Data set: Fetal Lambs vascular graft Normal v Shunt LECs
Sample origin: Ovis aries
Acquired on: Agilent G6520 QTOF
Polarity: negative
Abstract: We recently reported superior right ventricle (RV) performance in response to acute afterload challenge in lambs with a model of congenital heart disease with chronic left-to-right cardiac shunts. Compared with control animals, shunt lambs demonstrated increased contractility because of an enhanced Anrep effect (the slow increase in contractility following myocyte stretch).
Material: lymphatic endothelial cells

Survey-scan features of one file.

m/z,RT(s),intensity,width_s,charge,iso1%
171.102,1947,8.9e2,16,-,-
220.927,1947,8.5e2,22,-,-
116.072,1948,1.2e3,21,-,-
293.187,1948,1.1e3,21,-,-
168.835,1948,9.0e2,100,-,-
361.005,1948,8.7e2,6,-,-
181.001,1948,8.4e2,30,-,-
424.836,1948,8.0e2,17,-,-
121.033,1949,1.2e3,9,-,-
181.005,1949,8.5e2,15,-,-
342.956,1949,8.3e2,10,-,-
286.971,1949,7.8e2,15,-,-
247.056,1950,1.5e3,42,-,-
412.845,1950,1.4e3,17,-,-
230.985,1950,7.7e2,10,-,-
406.868,1951,9.5e2,17,-,-
165.003,1951,9.2e2,21,-,-
254.902,1952,1.3e3,15,-,-
196.877,1952,1.3e3,12,-,-
243.968,1952,1.2e3,83,-,-
278.947,1952,1.1e3,10,-,-
855.978,1952,9.8e2,90,-,-
161.003,1952,9.1e2,80,-,-
544.961,1952,9.1e2,6,-,-
330.978,1953,8.9e2,13,-,-
482.942,1953,8.3e2,12,-,-
468.892,1954,8.0e2,11,-,-
138.020,1954,7.6e2,61,-,-
187.007,1955,1.2e3,63,-,-
258.924,1955,1.0e3,7,-,-
285.101,1955,9.4e2,18,-,-
408.864,1956,1.2e3,10,-,-
882.998,1956,1.1e3,63,-,-
416.808,1956,7.8e2,22,-,-
208.935,1957,9.8e2,48,-,-
406.866,1957,9.3e2,16,-,-
440.856,1958,1.0e3,7,-,-
470.889,1959,8.7e2,18,-,-
173.956,1959,8.3e2,9,-,-
222.027,1960,9.5e2,108,-,-
396.859,1960,9.3e2,32,1,36
137.037,1960,7.6e2,10,-,-
434.879,1961,9.4e2,25,-,-
440.849,1962,8.9e2,7,-,-
174.953,1962,7.6e2,10,-,-
241.215,1963,1.4e3,18,-,-
121.033,1964,1.4e3,20,-,-
218.925,1964,1.1e3,28,-,-
177.042,1964,1.1e3,14,-,-
196.879,1964,1.0e3,9,-,-
323.004,1964,8.9e2,32,-,-
424.842,1964,7.8e2,14,-,-
305.216,1966,1.6e3,46,-,-
138.020,1966,8.5e2,29,-,-
474.844,1967,8.1e2,4,-,-
278.943,1968,1.3e3,49,-,-
445.187,1968,1.1e3,11,-,-
361.009,1968,1.0e3,41,-,-
182.963,1968,9.8e2,39,-,-
187.003,1968,9.0e2,12,-,-
396.852,1968,8.2e2,9,-,-
297.243,1968,7.7e2,13,-,-
293.185,1969,1.2e3,12,-,-
171.101,1969,1.1e3,21,-,-
208.937,1969,8.5e2,13,-,-
188.938,1969,8.2e2,8,-,-
209.005,1969,7.9e2,15,-,-
189.004,1970,8.8e2,13,-,-
883.006,1970,8.7e2,7,-,-
256.898,1971,1.4e3,49,-,-
202.030,1971,8.9e2,36,-,-
198.872,1971,8.1e2,18,-,-
235.181,1972,1.2e3,39,-,-
181.003,1972,9.2e2,5,-,-
258.919,1973,1.2e3,40,-,-
406.862,1973,1.2e3,24,-,-
396.218,1973,9.0e2,63,-,-
443.257,1973,7.9e2,66,-,-
173.958,1974,1.0e3,76,-,-
249.975,1975,1.0e3,41,-,-
352.851,1975,1.0e3,26,-,-
422.845,1975,8.6e2,37,-,-
220.923,1975,8.3e2,9,-,-
227.204,1976,1.3e3,13,-,-
496.884,1976,7.8e2,9,-,-
202.987,1977,1.2e3,6,-,-
396.213,1977,8.0e2,10,-,-
304.987,1978,1.5e3,55,-,-
293.188,1978,1.0e3,18,-,-
482.941,1978,1.0e3,9,-,-
468.892,1978,8.8e2,6,-,-
280.235,1979,1.3e3,55,-,-
218.925,1979,1.2e3,21,-,-
438.863,1979,1.2e3,7,-,-
177.045,1979,1.0e3,8,-,-
303.989,1979,1.0e3,49,-,-
188.943,1979,8.5e2,14,-,-
155.947,1979,7.6e2,39,-,-
867.004,1980,8.7e2,82,-,-
414.824,1981,8.0e2,6,-,-
336.900,1982,8.6e2,10,-,-
269.243,1982,8.4e2,17,-,-
291.199,1983,1.5e3,202,-,-
278.947,1983,1.1e3,13,-,-
342.961,1983,1.0e3,44,-,-
186.969,1984,8.4e2,16,-,-
434.875,1984,8.2e2,24,-,-
201.112,1985,1.3e3,25,-,-
305.218,1986,1.5e3,53,-,-
484.934,1986,8.0e2,22,-,-
365.016,1986,7.9e2,12,-,-
293.183,1987,1.3e3,21,-,-
256.902,1987,1.2e3,11,-,-
164.999,1987,1.0e3,15,-,-
220.920,1987,8.8e2,13,-,-
247.056,1988,1.0e3,7,-,-
182.966,1988,9.1e2,5,-,-
416.810,1988,8.3e2,21,-,-
161.001,1988,8.2e2,11,-,-
130.991,1988,7.8e2,44,-,-
208.071,1989,1.2e3,5,-,-
1016.986,1989,9.8e2,43,-,-
253.026,1989,8.2e2,14,-,-
202.031,1990,8.4e2,21,-,-
1161.971,1990,8.2e2,103,-,-
412.839,1992,1.4e3,36,-,-
235.181,1992,1.1e3,57,-,-
402.977,1992,9.5e2,47,-,-
295.230,1992,8.9e2,40,-,-
323.009,1992,8.8e2,7,-,-
361.006,1993,1.1e3,10,-,-
208.934,1993,1.1e3,32,-,-
984.989,1993,9.9e2,9,-,-
414.833,1995,9.9e2,17,-,-
292.893,1996,1.4e3,18,-,-
468.892,1996,9.3e2,19,-,-
297.153,1996,8.7e2,65,-,-
339.198,1997,1.3e3,26,-,-
174.957,1997,8.7e2,13,-,-
486.946,1997,8.2e2,8,-,-
365.011,1997,7.7e2,11,-,-
203.018,1998,1.1e3,5,-,-
297.243,1998,8.6e2,13,-,-
496.881,1998,8.5e2,10,-,-
330.979,1998,8.4e2,26,-,-
438.860,1999,1.3e3,14,1,25
182.963,1999,1.0e3,30,-,-
396.860,1999,9.3e2,8,-,-
1032.980,1999,8.6e2,48,-,-
352.855,2000,8.2e2,15,-,-
292.888,2001,1.2e3,10,-,-
185.154,2001,8.0e2,22,-,-
436.857,2002,1.2e3,12,-,-
156.950,2002,8.5e2,19,-,-
305.216,2003,1.5e3,15,-,-
121.033,2003,1.4e3,10,-,-
116.072,2003,1.1e3,71,-,-
855.979,2003,9.2e2,20,-,-
363.009,2003,8.6e2,35,-,-
482.935,2003,8.2e2,6,-,-
258.917,2004,1.0e3,14,-,-
544.960,2004,7.9e2,10,-,-
278.944,2005,1.3e3,41,-,-
243.969,2005,1.2e3,18,-,-
361.013,2005,9.2e2,19,-,-
220.924,2005,8.2e2,12,-,-
293.183,2006,1.2e3,25,-,-
218.926,2006,1.1e3,20,-,-
223.021,2006,8.1e2,7,-,-
165.002,2006,7.7e2,18,-,-
286.913,2007,1.2e3,16,-,-
174.952,2007,9.1e2,8,-,-
434.882,2007,8.6e2,10,-,-
1042.034,2007,8.4e2,56,-,-
291.199,2008,1.5e3,68,-,-
171.101,2008,9.4e2,26,-,-
396.856,2008,9.1e2,12,-,-
462.900,2008,8.3e2,11,-,-
436.866,2009,1.0e3,6,1,37
295.226,2009,9.8e2,11,-,-
130.992,2009,9.8e2,14,-,-
422.853,2009,9.6e2,23,-,-
182.967,2009,8.8e2,6,-,-
138.019,2009,8.5e2,27,-,-
352.848,2010,8.1e2,23,-,-
365.014,2011,9.7e2,30,-,-
424.841,2011,9.2e2,37,-,-
208.936,2011,9.0e2,30,-,-
414.824,2012,9.6e2,20,-,-
247.059,2013,1.2e3,16,-,-
269.248,2013,9.8e2,22,-,-
160.915,2013,8.5e2,23,-,-
161.001,2013,8.3e2,12,-,-
438.854,2014,1.3e3,38,-,-
336.901,2014,8.5e2,24,-,-
412.839,2015,1.2e3,30,-,-
249.973,2015,9.6e2,16,-,-
174.956,2015,8.3e2,13,-,-
295.228,2016,1.0e3,52,-,-
208.072,2016,9.4e2,13,-,-
134.874,2016,8.4e2,80,-,-
277.199,2016,8.3e2,7,-,-
284.266,2017,1.5e3,21,-,-
445.188,2017,1.1e3,24,-,-
204.912,2017,7.7e2,10,-,-
474.845,2018,8.5e2,15,-,-
436.862,2019,1.4e3,11,-,-
256.898,2019,1.2e3,59,-,-
185.152,2019,1.1e3,10,-,-
958.973,2020,1.5e3,347,-,-
444.932,2020,8.0e2,7,-,-
202.034,2020,7.9e2,7,-,-
121.035,2021,1.5e3,27,-,-
164.998,2021,1.1e3,10,-,-
352.854,2021,9.2e2,10,-,-
116.074,2022,1.2e3,5,-,-
220.923,2022,9.3e2,21,-,-
138.869,2022,7.7e2,29,-,-
882.998,2023,1.5e3,89,-,-
855.982,2023,8.8e2,23,-,-
269.244,2023,8.5e2,8,-,-
210.930,2023,8.5e2,4,-,-
482.948,2023,7.8e2,9,-,-
201.112,2025,1.6e3,64,-,-
247.055,2025,1.2e3,21,-,-
284.269,2027,1.2e3,7,-,-
209.004,2027,8.0e2,14,-,-
156.949,2027,7.6e2,28,-,-
187.009,2028,1.1e3,46,-,-
445.186,2028,9.3e2,6,-,-
121.035,2029,1.3e3,14,-,-
196.880,2029,1.1e3,12,-,-
161.002,2029,8.6e2,20,-,-
208.070,2030,1.1e3,15,-,-
293.186,2031,1.1e3,9,-,-
323.010,2032,1.1e3,13,-,-
436.862,2032,1.1e3,9,-,-
445.196,2032,9.6e2,9,-,-
280.984,2032,9.5e2,10,-,-
186.968,2032,7.9e2,17,-,-
218.924,2033,1.1e3,12,-,-
424.837,2033,1.0e3,17,-,-
286.910,2033,9.1e2,12,-,-
297.244,2033,8.7e2,9,-,-
350.847,2033,8.0e2,16,-,-
203.000,2034,1.3e3,6,-,-
136.871,2034,9.3e2,163,-,-
138.020,2034,8.0e2,63,-,-
269.245,2034,8.0e2,9,-,-
1008.028,2035,1.2e3,121,-,-
402.977,2036,1.0e3,48,-,-
304.986,2037,1.3e3,4,-,-
293.182,2037,9.9e2,5,-,-
319.230,2038,1.2e3,95,-,-
177.042,2038,9.7e2,62,-,-
277.198,2038,9.7e2,19,-,-
470.886,2038,8.7e2,5,-,-
866.002,2039,1.5e3,13,-,-
1016.982,2039,9.4e2,18,-,-
247.058,2040,1.1e3,15,-,-
202.031,2040,8.4e2,40,-,-
278.944,2041,1.4e3,33,-,-
406.865,2041,1.0e3,85,-,-
365.013,2041,8.4e2,12,-,-
1006.026,2041,7.8e2,61,-,-
121.033,2042,1.4e3,16,-,-
293.188,2042,9.1e2,12,-,-
158.919,2042,8.6e2,75,-,-
280.236,2043,1.4e3,65,-,-
249.974,2043,9.4e2,35,-,-
416.807,2043,8.4e2,49,-,-
304.991,2044,1.2e3,7,-,-
440.854,2045,1.0e3,83,-,-
434.876,2045,9.0e2,15,-,-
482.939,2045,7.9e2,28,-,-
165.000,2046,1.0e3,13,-,-
445.191,2046,9.3e2,7,-,-
208.932,2046,8.4e2,26,-,-
241.215,2047,1.2e3,33,-,-
258.918,2047,1.1e3,43,-,-
269.246,2047,8.4e2,11,-,-
187.007,2048,1.2e3,18,-,-
230.983,2048,8.4e2,16,-,-
174.955,2049,1.1e3,15,-,-
138.943,2049,8.7e2,44,-,-
208.072,2050,1.1e3,13,-,-
161.002,2050,9.7e2,28,-,-
380.969,2050,8.0e2,22,-,-
406.870,2051,9.5e2,14,-,-
365.019,2051,8.8e2,7,-,-
336.899,2052,9.4e2,40,-,-
1006.024,2052,7.7e2,35,-,-
218.924,2053,9.7e2,15,-,-
208.937,2053,8.1e2,14,-,-
436.863,2054,1.1e3,19,-,-
286.915,2054,1.1e3,20,-,-
277.204,2054,9.7e2,16,-,-
867.004,2054,8.9e2,29,-,-
243.967,2055,1.2e3,36,-,-
894.959,2055,7.8e2,10,-,-
292.890,2056,1.1e3,9,-,-
121.034,2056,1.0e3,5,-,-
855.977,2056,9.7e2,35,-,-
468.899,2056,8.5e2,7,-,-
352.849,2056,8.3e2,29,-,-
1032.984,2056,8.2e2,64,-,-
412.841,2057,1.2e3,29,-,-
247.061,2057,1.2e3,12,-,-
440.857,2057,1.1e3,23,-,-
165.003,2057,1.1e3,46,-,-
414.815,2057,9.2e2,7,-,-
1161.972,2057,8.2e2,58,-,-
250.020,2057,7.8e2,14,-,-
209.005,2058,8.5e2,32,-,-
297.243,2058,8.2e2,21,-,-
440.852,2059,1.0e3,15,-,-
220.926,2059,7.9e2,51,-,-
304.989,2060,1.5e3,30,-,-
188.999,2060,8.1e2,10,-,-
484.940,2060,7.6e2,19,-,-
196.878,2061,1.3e3,16,-,-
436.855,2061,1.1e3,6,-,-
116.072,2062,1.3e3,62,-,-
280.234,2062,1.3e3,13,-,-
208.071,2062,1.2e3,23,-,-
285.104,2062,8.3e2,7,-,-
434.884,2062,7.7e2,11,-,-
208.935,2063,9.2e2,11,-,-
218.927,2063,9.1e2,15,-,-
470.885,2063,8.7e2,14,-,-
184.960,2063,8.2e2,37,-,-
256.898,2064,1.2e3,37,-,-
445.191,2064,1.1e3,12,-,-
258.921,2064,9.6e2,8,-,-
171.101,2064,8.7e2,40,-,-
468.892,2064,8.5e2,9,-,-
230.982,2064,8.3e2,6,-,-
177.043,2065,1.0e3,17,-,-
396.219,2066,9.3e2,31,-,-
181.001,2066,8.4e2,20,-,-
1042.034,2066,7.7e2,54,-,-
404.975,2066,7.6e2,9,-,-
293.189,2067,9.7e2,17,-,-
498.880,2067,8.4e2,29,-,-
185.154,2067,8.2e2,9,-,-
249.150,2068,8.4e2,22,-,-
396.851,2068,8.2e2,32,-,-
222.028,2068,8.1e2,17,-,-
363.006,2068,7.9e2,34,-,-
544.964,2069,7.7e2,66,-,-
247.055,2070,1.2e3,17,-,-
339.204,2070,1.1e3,13,-,-
218.924,2070,9.5e2,5,-,-
276.950,2071,1.3e3,11,-,-
252.905,2071,1.2e3,13,-,-
416.805,2071,8.0e2,16,-,-
202.986,2072,1.5e3,17,-,-
1008.028,2072,9.3e2,39,-,-
422.851,2072,9.3e2,11,-,-
985.005,2073,1.1e3,7,-,-
185.153,2073,8.1e2,17,-,-
241.973,2073,8.0e2,13,-,-
262.934,2075,8.6e2,5,-,-
780.035,2075,8.1e2,10,-,-
192.882,2077,1.6e3,25,-,-
203.016,2077,1.1e3,11,-,-
285.103,2077,9.3e2,14,-,-
256.901,2078,1.0e3,19,-,-
258.919,2078,1.0e3,16,-,-
406.867,2078,9.0e2,8,-,-
156.948,2078,8.7e2,13,-,-
161.001,2078,7.8e2,11,-,-
305.220,2080,1.2e3,5,-,-
194.937,2081,1.4e3,17,-,-
247.061,2081,1.2e3,8,-,-
445.189,2083,1.3e3,15,-,-
482.940,2083,8.4e2,12,-,-
706.989,2084,1.2e3,8,-,-
470.893,2084,8.9e2,6,-,-
202.033,2085,8.9e2,6,-,-
218.924,2086,1.1e3,12,-,-
280.238,2086,9.3e2,14,-,-
277.202,2086,8.8e2,10,-,-
867.003,2086,8.7e2,21,-,-
138.868,2086,7.6e2,7,-,-
208.069,2087,1.3e3,19,-,-
247.057,2088,1.3e3,14,-,-
422.848,2088,9.2e2,7,-,-
188.939,2090,9.6e2,11,-,-
434.870,2090,9.2e2,8,-,-
365.016,2090,8.0e2,5,-,-
380.957,2090,7.6e2,8,-,-
472.885,2091,7.6e2,10,-,-
412.842,2093,1.2e3,9,-,-
218.928,2096,1.1e3,8,-,-
486.933,2096,8.1e2,12,-,-
